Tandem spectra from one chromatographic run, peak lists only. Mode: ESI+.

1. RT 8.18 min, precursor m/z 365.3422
m/z,height
55.0550,318
57.0707,278
67.0550,382
69.0706,674
81.0705,850
83.0862,593
95.0861,1000
97.1017,478
109.1016,599
123.1171,226

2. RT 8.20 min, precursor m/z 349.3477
m/z,height
55.0551,370
57.0708,493
67.0551,386
69.0707,1000
81.0706,728
83.0863,848
95.0862,800
97.1018,797
109.1018,474
121.1017,314

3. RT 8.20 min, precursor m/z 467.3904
m/z,height
81.0706,746
95.0862,1000
107.0862,270
109.1017,450
121.1016,245
123.1174,342
133.1016,189
135.1171,238
137.1329,666
451.3566,356

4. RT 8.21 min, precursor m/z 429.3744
m/z,height
69.0705,354
81.0705,220
95.0860,319
107.0859,176
109.1015,263
121.1013,192
149.1325,314
163.1482,1000
165.0912,184
191.1797,174

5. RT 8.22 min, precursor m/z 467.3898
m/z,height
81.0704,688
95.0859,1000
107.0857,233
109.1014,456
121.1012,280
123.1168,366
133.1012,193
135.1168,237
137.1324,701
149.1323,180

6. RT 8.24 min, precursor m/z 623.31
m/z,height
460.2223,56
461.2296,134
462.2366,160
474.2390,51
534.2562,139
561.2895,64
562.2903,1000
563.2930,363
594.2764,101
623.3141,151

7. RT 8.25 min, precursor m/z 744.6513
m/z,height
60.0451,806
69.0705,165
74.0607,1000
81.0704,200
83.0861,244
95.0860,239
109.1014,142
280.2631,146
298.2743,130
708.6289,269

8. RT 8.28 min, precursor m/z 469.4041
m/z,height
81.0703,282
95.0858,580
109.1013,605
121.1012,273
123.1168,265
135.1167,309
149.1322,408
163.1480,578
191.1792,1000
203.1795,230

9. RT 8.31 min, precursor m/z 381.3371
m/z,height
57.0707,470
67.0550,515
69.0706,727
81.0705,882
83.0861,679
95.0861,1000
97.1017,534
109.1016,481
121.1015,565
135.1170,458

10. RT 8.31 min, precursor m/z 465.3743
m/z,height
81.0705,546
95.0860,1000
107.0860,822
109.1016,659
121.1015,899
133.1014,492
135.1171,422
147.1169,380
177.1640,561
189.1639,412

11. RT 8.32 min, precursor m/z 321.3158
m/z,height
55.0551,412
57.0708,434
67.0551,352
69.0707,1000
81.0706,680
83.0863,858
95.0862,826
97.1018,714
109.1017,504
111.1174,286

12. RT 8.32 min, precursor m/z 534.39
m/z,height
117.0340,39
145.0287,428
146.0320,64
177.0550,1000
178.0584,182

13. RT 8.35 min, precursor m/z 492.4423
m/z,height
81.0705,286
95.0861,625
109.1015,779
123.1169,438
135.1169,318
149.1327,575
163.1484,1000
191.1796,999
205.1951,313
429.3740,347

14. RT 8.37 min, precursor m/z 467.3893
m/z,height
81.0705,559
95.0860,1000
107.0860,488
109.1015,678
121.1015,577
135.1170,464
137.1327,549
147.1170,364
149.1326,426
217.1954,416

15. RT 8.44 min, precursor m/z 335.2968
m/z,height
57.0710,930
64.0416,32
71.0866,641
85.1022,366
110.0370,70
125.0606,1000
126.0639,26
137.0607,25
138.0687,71
335.2965,423

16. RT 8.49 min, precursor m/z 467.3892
m/z,height
81.0705,720
95.0861,1000
107.0860,420
109.1017,605
121.1015,403
123.1171,381
133.1014,264
135.1171,379
137.1326,557
149.1327,268

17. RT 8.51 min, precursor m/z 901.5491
m/z,height
499.2133,213
501.2300,181
527.2087,157
529.2243,224
545.2191,1000
546.2222,198
555.2035,75
573.2141,334
574.2175,83
605.2409,84

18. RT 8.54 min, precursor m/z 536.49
m/z,height
57.0712,1000
71.0868,976
85.1026,562
95.0869,693
105.0713,672
107.0870,603
119.0869,900
121.1027,685
133.1026,562
157.1027,573

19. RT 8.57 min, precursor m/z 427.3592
m/z,height
55.0551,265
57.0707,140
69.0707,378
71.0863,104
81.0706,197
83.0863,1000
95.0862,134
97.1019,138
109.1017,90
427.3579,130

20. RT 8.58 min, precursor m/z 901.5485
m/z,height
499.2135,235
501.2300,189
527.2086,169
529.2246,216
545.2190,1000
546.2230,171
555.2036,83
573.2142,383
574.2181,67
605.2399,72

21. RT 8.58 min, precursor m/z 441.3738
m/z,height
81.0705,316
93.0704,84
95.0860,212
107.0859,104
109.1015,223
121.1014,1000
123.1171,106
135.1169,133
149.1327,227
205.1954,408

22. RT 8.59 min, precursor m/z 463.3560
m/z,height
63.8999,106
69.0706,34
81.0706,28
132.0550,44
149.0944,38
159.0783,93
258.1596,1000
259.1667,479
260.1713,36
463.3565,840

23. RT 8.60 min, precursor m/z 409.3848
m/z,height
81.0706,398
95.0862,1000
107.0862,417
109.1018,924
121.1017,673
123.1173,511
135.1172,562
149.1329,639
163.1485,401
191.1800,538

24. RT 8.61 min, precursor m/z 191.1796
m/z,height
69.0707,284
83.0863,184
93.0705,228
95.0862,663
107.0861,488
109.1018,705
121.1017,748
135.1172,982
149.1329,455
191.1799,1000

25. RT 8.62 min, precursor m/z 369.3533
m/z,height
81.0707,439
93.0705,195
95.0863,872
107.0862,354
109.1018,512
121.1018,401
123.1174,348
135.1173,334
149.1330,1000
163.1487,382

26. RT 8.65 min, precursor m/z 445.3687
m/z,height
57.0707,687
69.0705,566
71.0862,625
81.0705,293
83.0861,461
97.1017,284
137.0599,1000
151.0757,433
165.0916,373
417.3743,385

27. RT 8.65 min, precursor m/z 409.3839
m/z,height
81.0704,425
95.0860,1000
107.0859,433
109.1015,841
121.1014,606
123.1170,498
135.1169,566
149.1326,580
163.1481,409
191.1796,480

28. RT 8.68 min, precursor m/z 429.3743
m/z,height
57.0707,556
69.0707,569
71.0863,532
81.0706,885
95.0862,833
109.1017,464
165.0915,1000
175.1122,526
411.3633,483
429.3737,541

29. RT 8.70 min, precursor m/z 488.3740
m/z,height
57.0706,284
69.0706,583
81.0704,250
83.0861,154
157.1012,526
159.1169,581
165.0912,201
171.1166,180
377.3204,1000
378.3226,188

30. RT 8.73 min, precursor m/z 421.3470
m/z,height
89.0601,173
95.0860,252
107.0859,189
109.1015,188
121.1015,242
159.1170,197
173.1326,654
175.1481,326
199.1481,158
217.1588,1000

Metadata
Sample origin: Euphorbiaceae
Acquired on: Q-Exactive Plus
Preparation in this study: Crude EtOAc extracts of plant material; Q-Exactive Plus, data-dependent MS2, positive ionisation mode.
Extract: ethyl acetate
Material: plant crude extract
Setting: New Caledonia
Method: Q-Exactive Plus, ddMS2, positive mode
Data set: New Caledonian Euphorbiaceae part1
